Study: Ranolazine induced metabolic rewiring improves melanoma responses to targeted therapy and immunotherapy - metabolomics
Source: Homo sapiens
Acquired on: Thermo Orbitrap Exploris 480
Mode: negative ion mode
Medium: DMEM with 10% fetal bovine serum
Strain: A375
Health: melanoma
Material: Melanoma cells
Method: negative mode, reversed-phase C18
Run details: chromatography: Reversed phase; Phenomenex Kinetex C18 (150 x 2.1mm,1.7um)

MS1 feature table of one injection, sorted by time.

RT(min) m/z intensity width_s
2.56 271.119 5.6e4 4
2.56 229.108 5.3e4 4
2.56 87.020 5.2e4 2
2.57 821.534 1.5e5 2
2.57 298.247 1.3e5 4
2.57 463.307 1.1e5 2
2.57 439.262 1.1e5 1
2.57 383.317 9.0e4 2
2.57 847.550 8.5e4 3
2.57 311.259 7.9e4 6
2.57 201.957 7.7e4 9
2.57 185.155 7.0e4 8
2.57 621.459 5.6e4 3
2.57 339.290 3.5e5 2
2.57 814.559 6.3e4 1
2.57 198.932 6.3e4 11
2.57 327.254 5.6e4 2
2.57 515.282 5.2e4 3
2.57 158.082 5.1e4 4
2.58 112.955 4.9e4 3
2.58 612.331 4.9e4 2
2.58 187.098 1.1e5 5
2.58 366.217 9.7e4 2
2.58 536.406 7.6e4 3
2.58 495.318 5.8e4 5
2.59 361.278 9.9e4 7
2.59 443.301 9.6e4 4
2.59 819.518 8.5e4 4
2.59 407.257 6.8e4 3
2.59 85.029 6.5e4 4
2.59 279.127 5.0e4 4
2.60 418.344 1.8e5 23
2.60 413.291 1.1e5 1
2.60 129.092 7.5e4 5
2.60 389.247 6.6e4 1
2.60 134.866 5.8e4 2
2.60 277.217 2.7e5 2
2.60 761.954 1.0e5 5
2.60 461.349 7.0e4 6
2.60 119.035 6.3e4 15
2.60 201.113 5.7e4 2
2.60 521.387 5.5e4 5
2.60 459.333 5.0e4 2
2.60 227.400 3.5e5 4
2.60 173.082 1.1e5 4
2.60 99.009 5.6e4 8
2.60 241.108 5.6e4 3
2.61 251.202 4.3e5 1
2.61 171.103 2.6e5 2
2.61 581.497 1.2e5 2
2.61 641.574 6.9e4 4
2.61 848.665 6.8e4 5
2.61 597.350 6.4e4 3
2.61 257.139 6.3e4 3
2.61 451.325 6.2e4 6
2.61 175.080 5.8e4 3
2.61 646.454 6.8e4 2
2.61 159.030 6.7e4 6
2.61 487.268 5.7e4 8
2.61 431.320 5.5e4 11
2.62 657.529 3.3e5 2
2.62 409.236 9.8e4 2
2.62 283.228 9.6e4 2
2.62 680.550 6.9e4 6
2.62 213.150 5.6e4 11
2.62 241.072 5.3e4 3
2.62 203.056 5.0e4 3
2.62 762.506 2.7e5 16
2.62 429.214 2.7e5 2
2.62 788.523 2.7e5 11
2.62 239.202 2.1e5 2
2.62 611.384 2.0e5 13
2.62 823.550 1.7e5 2
2.62 97.328 1.7e5 17
2.62 535.403 1.7e5 12
2.62 743.487 1.6e5 4
2.62 474.388 1.6e5 7
2.62 355.285 1.5e5 2
2.62 699.497 1.3e5 2
2.62 426.188 1.1e5 2
2.62 363.210 9.9e4 2
2.62 455.268 8.6e4 7
2.62 705.471 8.1e4 4
2.62 569.497 7.3e4 2
2.62 231.087 7.2e4 10
2.62 731.487 7.1e4 8
2.62 390.329 7.0e4 6
2.62 404.328 7.0e4 2
2.62 743.523 6.6e4 4
2.62 185.118 6.5e4 8
2.62 372.294 6.4e4 6
2.62 513.365 6.3e4 6
2.62 242.176 6.0e4 5
2.62 259.119 5.6e4 8
2.63 593.373 5.0e5 32
2.63 227.401 3.1e5 3
2.63 173.046 2.7e5 41
2.63 143.991 2.1e5 18
2.63 84.009 8.0e4 6
2.63 586.531 7.8e4 16
